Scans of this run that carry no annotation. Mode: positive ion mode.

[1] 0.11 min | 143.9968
MZ  I
56.9652  1.9
78.9975  1.9
83.9303  1.9
84.9598  100.0
97.0080  3.7
102.9484  2.1
102.9702  15.9
119.9511  1.1
120.0236  13.7
120.9816  4.0
122.0193  12.6
125.9643  1.2

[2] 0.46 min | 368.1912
MZ  I
70.0652  7.3
84.0445  4.5
84.0809  11.5
86.0966  6.1
129.1020  9.4
150.1888  5.9
156.0769  7.1
210.1588  5.0
324.1625  11.7
334.1878  5.2
368.1902  100.0

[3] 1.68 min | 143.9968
MZ  I
56.9652  1.0
78.9973  2.1
84.9598  100.0
97.0078  6.5
102.9703  16.3
120.0237  19.5
120.9808  5.8
121.9661  1.9
122.0192  17.3
123.0704  1.0
143.9964  1.6

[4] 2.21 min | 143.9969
MZ  I
56.9653  1.8
60.9582  1.3
72.0811  2.3
84.9597  100.0
86.0965  2.4
97.0076  8.0
102.9702  18.1
120.0235  26.3
120.9809  5.3
121.9660  1.6
122.0191  19.9

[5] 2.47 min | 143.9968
MZ  I
56.9652  1.3
70.0658  1.2
71.9523  1.1
78.9972  1.5
84.9597  100.0
86.0965  43.3
87.0998  2.4
97.0074  9.3
102.0132  2.3
102.9702  20.9
104.9267  1.0
120.0235  27.7
120.9806  5.8
121.9656  2.1
122.0191  28.1

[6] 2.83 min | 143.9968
MZ  I
56.9652  2.0
60.9582  2.4
71.9523  1.1
84.9597  100.0
86.0965  2.0
97.0077  12.4
102.0123  1.8
102.9701  17.2
120.0235  35.9
120.9809  6.5
121.9664  1.6
122.0191  35.0
135.9431  1.2

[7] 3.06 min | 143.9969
MZ  I
55.0546  1.3
60.9580  2.0
72.9636  1.0
78.9969  1.3
79.0178  1.1
79.0543  1.6
84.9598  100.0
86.0965  2.8
87.0439  1.2
97.0075  11.4
97.0646  2.5
102.0134  2.6
102.9704  15.4
103.0543  4.9
116.0021  1.1
120.0235  31.9
120.9806  4.3
121.9659  5.4
122.0192  36.0
140.9334  1.1

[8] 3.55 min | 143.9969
MZ  I
56.9383  1.3
56.9653  2.9
57.9081  1.3
60.9581  6.8
78.9970  2.0
79.0180  2.7
84.9598  100.0
97.0074  13.8
102.0128  2.1
102.9702  18.7
103.0544  2.3
117.0699  1.5
120.0236  31.4
120.9805  3.2
121.9661  10.7
122.0192  41.2

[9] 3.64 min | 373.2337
MZ  I
110.0803  4.2
333.0627  83.9
373.2341  100.0

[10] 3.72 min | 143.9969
MZ  I
57.9622  1.3
60.9580  11.2
75.0756  1.3
78.9969  1.7
79.0180  8.3
84.9597  100.0
88.0232  2.9
97.0074  12.8
102.0130  1.6
102.9702  15.6
103.0541  3.2
113.8728  1.3
120.0234  33.0
120.9808  2.0
121.9660  10.5
122.0191  47.9
134.0126  2.2

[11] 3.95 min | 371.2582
MZ  I
81.0699  11.5
93.0699  5.1
95.0853  17.1
105.0698  6.0
107.0853  4.7
133.1011  10.2
143.0857  5.4
145.1013  12.6
157.1016  16.9
159.1167  15.1
163.1150  4.7
175.1116  5.9
183.1167  5.5
197.1324  5.1
199.1478  5.6
211.1472  10.8
301.1580  9.4
317.2250  5.3
335.2364  18.1
353.2475  100.0
354.2505  14.6
371.2619  67.3

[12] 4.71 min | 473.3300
MZ  I
50.9622  5.3
62.8891  6.1
70.0709  6.2
293.9603  7.8
431.2758  79.2
432.2797  94.4
473.3235  100.0

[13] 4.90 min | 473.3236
MZ  I
61.9552  5.7
251.9111  6.3
333.1119  7.2
353.2409  7.3
391.2136  9.3
393.9326  7.3
409.2263  39.4
427.2358  100.0
473.3223  86.9

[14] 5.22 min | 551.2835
MZ  I
85.0823  4.3
101.8861  3.6
146.0572  18.7
160.1300  4.1
202.0837  100.0
202.8920  3.7
203.0871  6.9
221.1718  4.2
325.1520  50.9
432.0297  4.6

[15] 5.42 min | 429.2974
MZ  I
75.0264  3.8
81.0696  4.7
223.9641  4.6
272.9394  4.3
365.2327  5.0
411.3230  5.4
429.2961  100.0

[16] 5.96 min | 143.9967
MZ  I
55.9790  1.7
56.9652  3.3
60.9581  17.6
62.9295  16.1
70.0129  12.2
71.9672  1.8
79.0180  33.3
84.9598  58.0
88.0231  15.7
97.0077  3.7
102.9703  11.3
103.9556  14.2
105.0699  2.6
120.0238  9.5
120.9649  12.2
121.9661  100.0
122.0193  29.8

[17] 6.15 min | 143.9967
MZ  I
56.9653  4.3
60.9581  9.2
62.9295  17.9
70.0128  12.3
79.0181  44.9
80.0779  1.8
84.9597  46.1
88.0232  24.4
97.0080  2.2
102.9702  7.7
103.9558  14.2
120.0238  4.3
120.9651  8.9
121.9660  100.0
122.0193  25.4
128.0612  2.1

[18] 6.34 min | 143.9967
MZ  I
56.9652  8.2
60.9580  3.6
62.9294  18.4
70.0129  17.0
79.0180  56.2
84.9598  53.2
88.0231  26.4
102.9701  10.4
103.0542  2.6
103.9555  14.8
120.0236  3.3
120.9648  16.6
120.9809  2.7
121.9660  100.0
122.0190  16.8

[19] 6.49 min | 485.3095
MZ  I
66.9600  5.6
153.1997  6.3
459.8996  6.7
485.3091  100.0

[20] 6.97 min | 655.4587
MZ  I
148.1395  2.9
335.1664  15.1
336.1867  3.1
337.1821  100.0
337.2237  3.6
338.1806  2.9
353.1761  3.3
355.1935  54.3

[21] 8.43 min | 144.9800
MZ  I
62.9294  17.2
103.9556  13.0
120.9654  2.4
121.9661  100.0
144.9825  2.9

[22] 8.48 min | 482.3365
MZ  I
73.8916  5.9
80.0874  6.9
186.0661  8.3
319.2609  14.9
482.3367  100.0

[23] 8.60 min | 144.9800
MZ  I
62.9294  18.2
103.9554  11.2
120.9648  3.7
121.9661  100.0
144.9820  3.3

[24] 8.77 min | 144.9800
MZ  I
62.9295  15.2
103.9556  11.2
120.9651  2.7
121.9662  100.0
144.9823  3.8

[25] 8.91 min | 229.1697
MZ  I
211.1275  5.4
229.1701  100.0

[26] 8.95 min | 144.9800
MZ  I
62.9294  19.4
103.9556  13.6
120.9650  3.9
121.9661  100.0
144.9822  4.5

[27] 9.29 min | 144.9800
MZ  I
62.9295  16.5
103.9555  12.2
120.9650  3.3
121.9662  100.0
144.9824  4.9

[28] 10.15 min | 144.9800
MZ  I
62.9294  15.1
103.9555  13.2
120.9654  3.9
121.9661  100.0
122.9639  1.2
144.9825  4.8

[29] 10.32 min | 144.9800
MZ  I
62.9294  17.7
93.0233  1.2
103.9556  11.2
120.9647  5.0
121.9661  100.0
122.9645  1.4
144.9821  2.5

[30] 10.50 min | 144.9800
MZ  I
52.0611  1.1
62.9295  15.6
74.0097  1.3
103.9556  14.7
120.9648  3.1
121.9662  100.0
144.9819  1.8

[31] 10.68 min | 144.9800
MZ  I
62.9294  16.3
84.9825  1.5
100.8935  1.3
103.9556  12.2
120.9652  3.0
121.9661  100.0
122.9649  1.8
144.9828  6.2

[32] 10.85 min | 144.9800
MZ  I
50.0259  1.2
59.8953  1.3
62.9295  21.1
103.9556  12.2
120.9652  7.3
121.9661  100.0
134.0751  1.4
144.9816  2.6

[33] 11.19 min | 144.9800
MZ  I
51.0256  1.5
62.9294  16.4
91.8903  1.5
103.0983  1.7
103.9554  11.0
120.9649  7.1
121.9659  100.0
144.9821  3.1

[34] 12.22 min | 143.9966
MZ  I
56.9655  3.8
60.9582  2.9
62.9294  7.9
78.9975  2.7
79.0180  2.3
83.9300  2.9
84.9380  1.5
84.9598  100.0
88.0232  1.1
97.0074  8.2
102.0130  2.3
102.9487  2.2
102.9702  22.6
103.9552  6.1
104.0088  1.1
119.9511  2.9
120.0235  28.3
120.9654  4.0
120.9807  4.8
121.9661  44.6
122.0191  47.9
126.9559  1.2

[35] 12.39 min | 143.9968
MZ  I
56.9650  1.1
83.9299  1.8
84.9377  3.0
84.9597  100.0
97.0076  5.1
102.0132  1.1
102.9481  5.1
102.9701  17.6
119.9509  1.0
120.0236  17.6
120.9648  1.1
120.9807  4.4
121.9662  7.4
122.0191  25.0
125.9640  1.2
126.9553  1.7

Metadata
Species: Rattus
Acquired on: Q Exactive
Preparation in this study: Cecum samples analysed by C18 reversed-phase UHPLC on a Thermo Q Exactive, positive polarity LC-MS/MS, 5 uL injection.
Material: cecum
Method: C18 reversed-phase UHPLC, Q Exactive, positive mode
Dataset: SEED - Rat Cecum
Tags: SEED, CMI, rat, cecum
